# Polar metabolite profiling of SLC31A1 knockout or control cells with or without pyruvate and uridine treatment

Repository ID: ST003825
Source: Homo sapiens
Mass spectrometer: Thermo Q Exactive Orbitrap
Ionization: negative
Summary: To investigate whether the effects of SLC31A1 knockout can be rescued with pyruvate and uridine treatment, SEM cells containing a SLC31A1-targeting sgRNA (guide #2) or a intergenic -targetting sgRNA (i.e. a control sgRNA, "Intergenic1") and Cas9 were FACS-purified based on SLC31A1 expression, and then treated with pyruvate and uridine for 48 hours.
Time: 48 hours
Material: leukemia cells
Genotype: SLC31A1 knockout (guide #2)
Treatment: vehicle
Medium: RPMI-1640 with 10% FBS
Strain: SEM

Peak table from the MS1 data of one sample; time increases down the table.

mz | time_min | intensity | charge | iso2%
126.020 | 2.44 | 8.5e4 | - | -
201.114 | 2.44 | 8.1e4 | - | -
605.971 | 2.44 | 7.5e4 | - | -
114.056 | 2.44 | 7.5e4 | - | -
116.035 | 2.44 | 7.3e4 | - | -
429.023 | 2.44 | 7.2e4 | - | -
380.056 | 2.46 | 9.3e4 | 1 | -
261.937 | 2.47 | 6.9e5 | - | -
93.035 | 2.47 | 2.4e5 | - | -
131.071 | 2.47 | 8.6e4 | - | -
290.061 | 2.47 | 8.1e4 | - | -
128.009 | 2.49 | 2.4e5 | - | -
121.003 | 2.49 | 1.2e5 | - | -
88.988 | 2.49 | 1.1e5 | - | -
126.905 | 2.49 | 8.0e4 | - | -
150.043 | 2.49 | 7.5e4 | - | -
126.012 | 2.52 | 7.0e5 | - | -
179.000 | 2.52 | 4.0e5 | - | -
149.000 | 2.52 | 3.8e5 | - | -
155.000 | 2.52 | 2.5e5 | - | -
123.010 | 2.52 | 2.1e5 | - | -
192.067 | 2.52 | 1.8e5 | - | -
310.003 | 2.52 | 1.8e5 | - | -
348.979 | 2.52 | 9.9e4 | - | -
96.009 | 2.52 | 8.5e4 | - | -
195.012 | 2.52 | 7.5e4 | - | -
365.065 | 2.54 | 2.1e5 | - | -
149.042 | 2.54 | 1.9e5 | - | -
115.040 | 2.54 | 1.8e5 | - | -
173.002 | 2.54 | 1.5e5 | - | -
210.023 | 2.54 | 8.7e4 | - | -
83.014 | 2.57 | 6.5e5 | - | -
107.061 | 2.57 | 2.1e5 | - | -
174.997 | 2.57 | 1.8e5 | - | -
219.078 | 2.57 | 1.2e5 | - | -
147.066 | 2.57 | 1.2e5 | - | -
143.072 | 2.57 | 1.1e5 | - | -
167.046 | 2.57 | 9.7e4 | - | -
411.038 | 2.57 | 8.5e4 | - | -
150.039 | 2.57 | 8.3e4 | - | -
194.006 | 2.57 | 8.1e4 | - | -
137.998 | 2.57 | 7.9e4 | - | -
105.046 | 2.57 | 7.5e4 | - | -
185.112 | 2.57 | 7.5e4 | - | -
90.035 | 2.57 | 7.3e4 | - | -
364.061 | 2.59 | 1.2e6 | - | -
135.051 | 2.59 | 2.3e5 | - | -
178.927 | 2.59 | 1.5e5 | - | -
221.022 | 2.59 | 1.4e5 | - | -
180.999 | 2.59 | 1.2e5 | - | -
112.988 | 2.59 | 1.1e5 | - | -
222.971 | 2.59 | 1.0e5 | - | -
588.051 | 2.59 | 1.0e5 | - | -
119.061 | 2.59 | 8.9e4 | - | -
135.045 | 2.59 | 8.7e4 | - | -
149.005 | 2.59 | 8.2e4 | - | -
185.082 | 2.59 | 7.4e4 | - | -
484.927 | 2.59 | 7.2e4 | - | -
179.056 | 2.62 | 2.4e5 | - | -
163.052 | 2.62 | 2.0e5 | - | -
247.073 | 2.62 | 1.9e5 | - | -
120.994 | 2.62 | 1.2e5 | - | -
468.953 | 2.64 | 3.3e5 | - | -
91.022 | 2.64 | 3.8e5 | - | -
407.002 | 2.64 | 2.6e5 | 1 | -
87.045 | 2.64 | 8.6e4 | - | -
102.002 | 2.67 | 1.3e5 | - | -
469.957 | 2.67 | 9.1e4 | - | -
122.033 | 2.67 | 8.2e4 | - | -
98.949 | 2.67 | 7.7e4 | - | -
448.967 | 2.69 | 9.8e5 | 1 | -
122.003 | 2.69 | 9.2e5 | - | -
151.005 | 2.69 | 4.8e5 | - | -
179.992 | 2.69 | 3.8e5 | - | -
144.030 | 2.69 | 3.3e5 | - | -
339.030 | 2.69 | 2.8e5 | - | -
178.929 | 2.69 | 2.2e5 | - | -
148.946 | 2.69 | 1.9e5 | - | -
563.020 | 2.69 | 1.3e5 | - | -
132.929 | 2.69 | 1.1e5 | - | -
204.052 | 2.69 | 9.6e4 | - | -
194.988 | 2.69 | 8.8e4 | - | -
135.015 | 2.69 | 8.6e4 | - | -
399.058 | 2.69 | 7.9e4 | - | -
136.994 | 2.72 | 9.5e5 | - | -
397.947 | 2.72 | 4.1e5 | - | -
149.994 | 2.72 | 3.8e5 | - | -
353.050 | 2.72 | 3.7e5 | 1 | -
533.992 | 2.72 | 3.4e5 | 1 | 12
137.036 | 2.72 | 2.6e5 | - | -
180.996 | 2.72 | 2.5e5 | - | -
297.026 | 2.72 | 1.0e5 | 1 | -
121.998 | 2.72 | 9.4e4 | - | -
179.006 | 2.72 | 9.0e4 | - | -
522.083 | 2.72 | 8.6e4 | - | -
194.006 | 2.72 | 8.3e4 | - | -
344.980 | 2.72 | 8.0e4 | - | -
113.024 | 2.74 | 5.8e5 | - | -
178.984 | 2.74 | 4.5e5 | - | -
101.061 | 2.74 | 4.1e5 | - | -
